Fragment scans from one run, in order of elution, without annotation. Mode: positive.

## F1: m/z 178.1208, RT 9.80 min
91.0526[77]
107.0438[77]
119.0444[171]
136.9504[77]
159.9268[74]
178.1205[1000]

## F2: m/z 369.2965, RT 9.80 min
85.0999[114]
121.0992[107]
173.0046[88]
181.1262[68]
183.1006[62]
185.2256[78]
192.0196[107]
202.1040[62]
206.2026[68]
211.0576[72]
231.0741[68]
233.1028[150]
238.1015[68]
263.0888[75]
268.1689[55]
308.1958[107]
321.1304[62]
322.2231[68]
329.7464[101]
338.6876[81]
339.2123[59]
347.2430[68]
351.2787[94]
353.1960[78]
357.2579[65]
367.1237[75]
367.1689[55]
369.2950[1000]

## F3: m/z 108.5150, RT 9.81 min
87.0032[554]
90.9443[230]
96.0049[311]
96.0217[392]
98.0112[1000]
99.0093[500]

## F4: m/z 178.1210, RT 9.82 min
91.0470[57]
119.0503[258]
120.0457[74]
137.1115[107]
149.0111[74]
153.9440[90]
158.9588[47]
159.0589[53]
178.1230[1000]

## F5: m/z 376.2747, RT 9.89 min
97.0989[72]
110.1042[55]
112.0256[100]
119.0890[54]
122.1072[85]
123.1156[59]
131.0019[59]
149.0112[105]
149.1298[57]
167.0204[83]
169.1661[55]
223.0450[83]
227.0900[57]
247.2382[104]
265.2484[357]
321.2099[194]
330.2494[59]
333.1491[67]
334.1617[68]
335.1650[113]
339.2185[442]
339.2794[146]
340.2239[94]
357.2334[229]
357.2955[118]
358.3086[96]
374.3101[63]
376.2743[1000]

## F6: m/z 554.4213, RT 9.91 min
131.0027[95]
149.0090[75]
161.0425[44]
207.1366[56]
223.0460[87]
224.8267[66]
225.0625[59]
244.1510[209]
253.1541[47]
263.9737[46]
315.1035[51]
321.2083[95]
322.2304[46]
339.2212[497]
339.2973[50]
340.2224[208]
352.1708[52]
357.2283[141]
373.1107[42]
376.2737[1000]
376.7762[477]
377.2820[67]
378.2750[43]
412.7774[43]
421.7792[84]
537.3409[66]
539.3742[46]
554.4200[309]

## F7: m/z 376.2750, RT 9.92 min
81.0680[24]
95.0835[17]
97.0993[40]
130.9987[60]
169.1446[17]
198.1329[20]
216.1371[24]
244.1483[22]
247.2396[20]
265.2537[59]
271.1759[17]
276.0732[22]
289.0880[18]
311.0082[20]
314.2517[22]
317.1685[18]
320.1914[19]
339.2222[230]
339.2838[25]
340.2281[18]
340.2903[31]
341.9421[18]
354.7623[17]
357.2384[47]
357.2975[30]
358.2266[20]
374.2486[20]
376.2744[1000]

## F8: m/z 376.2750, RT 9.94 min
81.0655[58]
95.0467[56]
98.9485[60]
112.0288[60]
125.1328[39]
131.0057[92]
132.0455[41]
135.1148[164]
149.0102[56]
155.0191[71]
171.1195[41]
191.0256[58]
193.0078[67]
216.1350[65]
218.0414[42]
265.1704[58]
265.2576[101]
321.2161[93]
335.1635[42]
336.1522[44]
337.1982[42]
339.2182[245]
339.2892[55]
343.1713[41]
357.2314[123]
357.2986[49]
358.2937[49]
376.2723[1000]

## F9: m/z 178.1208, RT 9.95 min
79.0519[123]
101.0955[127]
104.0420[105]
119.0296[91]
119.0475[181]
130.9976[109]
137.9570[54]
149.0044[101]
164.9883[65]
178.1229[1000]

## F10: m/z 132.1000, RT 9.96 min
86.0933[1000]
115.9622[62]
120.0236[43]
132.0996[878]

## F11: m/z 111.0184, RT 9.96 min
84.0103[42]
87.0010[277]
88.0027[123]
88.9986[115]
96.0081[242]
97.0078[1000]
97.0881[96]
100.0300[96]
101.9501[62]
102.9543[69]
104.9496[88]
106.0125[327]
109.0166[231]

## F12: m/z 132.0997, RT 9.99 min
86.0926[573]
107.0173[35]
116.9680[27]
120.0243[58]
121.9622[41]
132.0992[1000]

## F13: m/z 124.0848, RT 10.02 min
78.0334[75]
83.0549[47]
115.9599[38]
124.0852[1000]

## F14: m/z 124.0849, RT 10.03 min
78.0292[46]
113.9622[49]
115.9430[36]
116.9665[57]
124.0840[1000]

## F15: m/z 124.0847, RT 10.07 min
78.0305[32]
83.0579[34]
84.0412[30]
102.9456[27]
115.9586[21]
116.9706[29]
124.0845[1000]

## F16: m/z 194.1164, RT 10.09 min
101.9935[68]
135.0403[264]
140.9792[74]
143.9732[51]
180.1283[106]
194.1149[1000]

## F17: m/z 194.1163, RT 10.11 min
83.0161[72]
107.0465[80]
118.9631[72]
135.0418[1000]
135.1051[72]
136.0446[106]
153.0761[72]
172.9766[75]
174.0790[83]
176.0774[83]
194.1142[957]

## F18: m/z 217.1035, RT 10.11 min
90.9724[106]
156.1430[93]
174.1082[115]
175.0889[62]
217.1031[1000]

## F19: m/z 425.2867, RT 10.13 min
81.0646[40]
83.0789[63]
124.9957[42]
142.0744[51]
159.1138[58]
165.0891[309]
166.0956[47]
179.1837[44]
181.1013[44]
189.0877[42]
192.9895[42]
219.1458[47]
225.1022[45]
260.1696[40]
299.2601[49]
307.1514[45]
315.1073[44]
345.1155[47]
359.2952[49]
368.3247[51]
369.3390[47]
371.2998[56]
378.3378[40]
381.2279[47]
399.7701[56]
407.2455[82]
423.1089[79]
425.2850[1000]

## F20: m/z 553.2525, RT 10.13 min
120.0872[57]
140.0696[71]
162.9331[71]
246.2307[57]
254.1844[65]
268.9759[57]
294.2425[94]
310.1055[94]
322.7520[78]
331.2122[86]
337.2058[94]
339.2179[53]
347.1518[53]
388.2105[61]
409.2855[76]
413.6919[73]
414.3857[57]
419.1959[55]
460.1041[61]
485.3513[78]
505.3607[61]
515.4026[63]
526.9871[71]
537.4110[55]
537.9935[57]
550.9374[82]
551.3846[129]
553.2555[1000]

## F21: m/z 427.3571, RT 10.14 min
83.0800[62]
135.0784[65]
149.0947[67]
149.1326[62]
163.0153[60]
164.0752[56]
165.0879[610]
166.0883[114]
167.1018[97]
177.0866[86]
188.0751[73]
190.0977[71]
204.1438[86]
205.1262[103]
304.2301[58]
313.2049[88]
315.7555[99]
321.2137[58]
343.1946[116]
359.2117[71]
369.3530[58]
396.2717[108]
399.3708[60]
419.1554[58]
425.2874[1000]
425.7664[71]
425.8122[60]
427.3625[530]

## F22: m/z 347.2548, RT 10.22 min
123.1163[78]
131.0831[129]
141.0224[83]
148.0577[106]
158.0848[134]
163.1498[115]
186.1050[101]
227.2013[120]
229.2562[184]
262.9367[171]
263.0572[106]
273.1279[92]
300.1756[88]
303.2295[106]
311.2956[88]
327.2270[101]
327.2813[115]
328.2519[74]
329.0219[78]
345.1692[88]
345.2155[249]
347.2592[1000]

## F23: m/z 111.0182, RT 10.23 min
78.9946[104]
87.0008[284]
88.0029[563]
88.9968[101]
90.9460[82]
97.0086[1000]
97.1307[138]
99.1298[157]
100.0091[119]
101.0119[119]
106.0124[530]
111.0178[71]

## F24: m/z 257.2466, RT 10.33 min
75.0423[144]
80.9430[90]
85.0991[103]
95.0831[121]
97.0608[90]
99.0770[94]
117.0871[94]
121.0326[90]
130.0796[130]
137.1316[117]
187.1307[112]
199.0983[112]
227.1214[117]
241.8784[81]
243.1752[139]
257.2430[1000]

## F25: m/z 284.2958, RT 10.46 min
83.0827[50]
99.1217[77]
100.0716[75]
199.9790[50]
214.0994[30]
241.8817[67]
242.1174[50]
284.2920[1000]

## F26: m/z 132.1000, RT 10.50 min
78.9954[19]
86.0937[408]
87.0827[25]
87.0956[33]
88.0008[20]
89.0019[36]
111.0162[55]
118.0249[24]
132.0999[1000]

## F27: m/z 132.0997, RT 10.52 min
86.0930[772]
87.0946[68]
90.0875[42]
115.0711[42]
120.0262[41]
121.9647[44]
132.1001[1000]

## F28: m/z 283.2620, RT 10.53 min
81.0656[319]
97.0991[390]
100.1156[297]
109.0993[165]
111.0794[247]
113.1215[176]
115.0701[192]
125.1274[181]
126.0978[258]
135.1142[319]
136.1174[159]
139.1504[428]
141.1622[198]
143.1036[137]
153.1241[412]
157.1234[132]
163.1452[434]
167.1394[319]
177.1568[170]
181.1598[165]
195.1765[225]
209.1936[121]
213.1841[209]
240.2651[203]
247.2446[220]
265.2525[517]
266.2513[297]
283.2586[1000]

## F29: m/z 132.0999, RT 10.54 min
86.0933[685]
87.0947[58]
113.9575[31]
115.9622[49]
132.0999[1000]

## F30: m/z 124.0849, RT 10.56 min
80.0471[26]
102.9506[56]
124.0852[1000]

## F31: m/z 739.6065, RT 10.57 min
184.0722[719]
185.0743[134]
186.0762[134]
381.2978[1000]
382.2972[369]
681.4834[41]
697.4904[53]
735.5797[137]
736.5728[222]
737.6044[45]

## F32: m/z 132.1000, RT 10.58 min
86.0715[37]
86.0931[671]
87.0995[107]
111.0213[33]
112.0159[43]
115.9626[28]
120.0250[44]
132.1003[1000]

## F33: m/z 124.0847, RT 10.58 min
83.0559[81]
106.0636[64]
115.9615[45]
124.0840[1000]

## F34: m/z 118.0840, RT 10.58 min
76.9296[46]
94.9416[68]
101.0594[127]
118.0849[1000]

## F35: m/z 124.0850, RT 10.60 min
84.0516[26]
84.9427[27]
102.9531[30]
124.0848[1000]

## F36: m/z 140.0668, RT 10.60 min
122.0685[40]
140.0674[1000]

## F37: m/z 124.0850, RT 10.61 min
84.9573[40]
116.9693[15]
124.0849[1000]

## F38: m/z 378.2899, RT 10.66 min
82.0689[92]
130.9974[191]
136.0583[113]
165.9957[64]
167.0354[78]
198.1152[71]
219.2131[92]
223.0459[307]
235.1970[88]
267.2706[261]
268.2694[145]
273.1347[81]
316.2663[71]
323.2084[74]
332.1667[99]
341.2298[71]
341.3046[392]
342.3160[117]
346.9080[85]
359.2519[576]
359.3165[505]
359.3612[85]
360.2442[71]
360.3134[60]
361.1514[64]
374.3437[81]
376.1412[60]
378.2898[1000]

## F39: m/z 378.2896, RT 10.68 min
83.0816[93]
89.0579[68]
95.0844[79]
97.9688[143]
112.0255[97]
112.1157[100]
130.9955[97]
149.0154[154]
165.1532[100]
174.9855[97]
186.0037[82]
211.0800[93]
223.0469[183]
223.1477[111]
245.1581[115]
267.2645[90]
269.1321[90]
281.1901[72]
285.2861[75]
309.1881[90]
341.2283[79]
341.3000[168]
342.2309[72]
359.2478[269]
359.3145[562]
363.2394[93]
364.8294[100]
378.2902[1000]

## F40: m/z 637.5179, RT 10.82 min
113.0675[62]
126.0195[69]
169.1098[98]
185.1558[71]
186.0757[71]
195.0486[67]
199.0237[67]
272.1962[67]
276.0926[60]
281.2235[69]
295.2277[60]
303.2849[60]
319.2615[200]
329.2387[69]
330.2552[307]
337.2741[64]
355.2625[62]
402.6773[129]
433.3628[67]
505.1855[69]
528.8130[83]
571.3513[81]
599.5203[250]
619.4243[88]
629.3422[74]
635.3852[107]
635.4636[88]
637.5191[1000]

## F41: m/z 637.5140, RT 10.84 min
118.0663[56]
118.0802[56]
175.1512[60]
177.1239[58]
219.2048[60]
235.1673[63]
256.8443[77]
263.2378[52]
265.1853[60]
298.2101[52]
307.2700[58]
319.2607[160]
330.2570[83]
354.2720[56]
356.2929[67]
390.1430[54]
417.3733[79]
434.8036[52]
470.3403[58]
572.5611[65]
581.4979[65]
599.4607[60]
599.5013[142]
618.5353[62]
634.5100[123]
635.4770[79]
635.5349[65]
637.5174[1000]

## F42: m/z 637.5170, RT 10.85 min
107.0709[55]
125.1284[99]
135.1134[93]
161.1271[63]
193.1488[49]
204.0037[59]
207.0365[87]
215.1373[49]
235.1486[49]
280.2314[61]
307.2559[49]
319.2607[209]
329.2477[85]
330.2516[104]
381.3059[51]
461.3645[51]
465.3481[102]
547.4645[70]
585.1665[51]
599.4962[87]
605.5593[59]
619.6188[76]
621.2736[51]
634.4048[140]
634.4903[59]
634.5748[61]
635.5269[161]
637.5140[1000]

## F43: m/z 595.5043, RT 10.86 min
133.0794[52]
184.0695[105]
221.1878[49]
229.1779[54]
231.2152[62]
277.2238[47]
300.2950[103]
310.3141[191]
311.2964[80]
314.1737[52]
316.1948[54]
319.2146[82]
328.3221[116]
329.3228[78]
331.1895[47]
340.1703[62]
412.7689[75]
474.1000[60]
538.4122[60]
559.4800[52]
563.4619[56]
575.4636[62]
576.5664[82]
581.4486[65]
592.4330[52]
593.4518[92]
593.4798[120]
595.5068[1000]

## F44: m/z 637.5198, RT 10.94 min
91.0493[54]
123.1158[49]
131.0886[49]
151.1449[42]
161.1302[49]
163.1097[44]
166.0493[55]
167.0331[45]
218.1949[44]
265.2414[50]
314.2812[59]
319.2627[74]
320.2644[45]
338.2660[55]
347.2558[44]
351.0069[42]
355.1966[80]
356.2823[52]
416.2193[107]
449.3636[67]
512.4363[44]
599.4637[44]
599.5050[97]
622.4654[47]
634.3846[45]
634.5447[45]
635.4265[92]
637.5190[1000]

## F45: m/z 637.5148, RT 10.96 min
81.0648[41]
123.1112[41]
128.9479[61]
179.1434[40]
197.1580[43]
199.0419[43]
236.1957[54]
248.2370[43]
251.1488[43]
272.2153[38]
295.3102[38]
314.3080[43]
319.2691[38]
330.2485[133]
339.2826[60]
347.3017[38]
353.2909[41]
423.8422[38]
435.2364[50]
508.7488[52]
561.5276[38]
599.5109[38]
600.5160[38]
634.4245[118]
634.4807[65]
635.1654[43]
635.3707[51]
637.5149[1000]

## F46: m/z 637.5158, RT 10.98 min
123.1146[91]
137.1312[102]
146.1049[57]
147.9935[74]
149.0058[54]
163.1349[89]
184.0664[85]
187.0163[61]
199.1723[65]
204.0874[61]
248.2010[63]
266.1729[57]
267.2740[89]
299.1157[54]
320.2683[167]
331.2585[74]
340.8120[61]
401.3303[54]
410.6970[57]
506.3638[74]
577.4717[54]
599.4864[54]
599.5181[57]
600.5086[102]
631.2783[57]
634.4796[65]
635.5150[133]
637.5193[1000]

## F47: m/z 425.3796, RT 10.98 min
81.0657[208]
83.0819[116]
95.0830[93]
105.0620[108]
109.0992[124]
119.0814[127]
124.9947[170]
137.1314[185]
151.0019[135]
156.9925[93]
160.1198[96]
177.1619[96]
196.0756[104]
203.1770[96]
205.0128[104]
218.2061[112]
241.0768[96]
243.1929[100]
247.2085[158]
292.1221[127]
300.0831[96]
308.1734[154]
338.3933[112]
385.2817[108]
407.3146[131]
409.3178[104]
423.3662[151]
425.3769[1000]

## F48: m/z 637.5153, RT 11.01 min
109.1030[60]
126.0516[35]
175.1420[37]
184.0788[37]
207.1018[37]
225.1437[37]
243.1610[40]
246.2324[44]
253.8468[45]
254.2109[37]
264.2587[35]
267.0975[53]
293.2175[50]
309.3107[63]
314.2742[35]
328.2294[41]
330.2553[65]
338.0054[35]
338.0539[49]
441.3898[38]
601.5125[50]
618.5447[38]
634.5237[45]
635.1570[57]
635.4849[60]
635.5110[75]
635.6093[42]
637.5145[1000]

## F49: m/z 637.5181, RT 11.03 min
81.0657[48]
101.0681[63]
123.1118[39]
134.0904[42]
141.0882[48]
147.1144[39]
169.0253[44]
302.1995[46]
306.1768[53]
308.2837[53]
321.3285[41]
330.2527[60]
353.2895[51]
368.0222[41]
368.1770[44]
420.3912[55]
449.3874[60]
473.3594[41]
478.4893[48]
571.3989[46]
571.5209[74]
599.5121[78]
599.7198[39]
617.5412[60]
634.3881[65]
635.4287[101]
635.4973[49]
637.5178[1000]

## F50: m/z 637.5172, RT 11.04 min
95.0903[58]
101.0556[51]
118.0754[40]
123.1148[48]
151.1468[38]
189.0083[38]
236.2043[48]
257.2271[38]
265.2233[42]
306.2498[42]
316.2548[45]
330.2524[96]
339.2664[38]
397.3612[61]
400.3586[38]
487.0304[43]
513.4734[47]
519.2691[45]
553.0060[43]
561.5162[47]
572.5258[45]
583.4885[40]
599.5035[65]
634.4346[55]
635.3235[63]
635.4106[43]
635.5246[73]
637.5174[1000]

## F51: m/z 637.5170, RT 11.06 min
85.0976[57]
126.0566[50]
138.0485[50]
144.0616[48]
186.1211[69]
193.0964[60]
206.0270[50]
213.1845[53]
217.1925[48]
237.0275[45]
238.9857[45]
330.2477[94]
335.2889[67]
361.3139[63]
377.0787[45]
389.9436[50]
401.3347[74]
514.3807[110]
531.3006[53]
599.4868[70]
603.3573[57]
603.4952[51]
606.6868[65]
627.9388[48]
634.3723[91]
635.4507[53]
635.5303[89]
637.5108[1000]

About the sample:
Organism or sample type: Mus musculus
Acquired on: maXis
Extract: ethanol-water (9:1)
Genotype: Iga knockout
Method: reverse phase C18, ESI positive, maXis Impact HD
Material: feces
Health: NASH, HCC, no IgA
Time: 11 months
Treatment: high-fat diet
Strain: C57Bl/6
Antibiotics: none
Data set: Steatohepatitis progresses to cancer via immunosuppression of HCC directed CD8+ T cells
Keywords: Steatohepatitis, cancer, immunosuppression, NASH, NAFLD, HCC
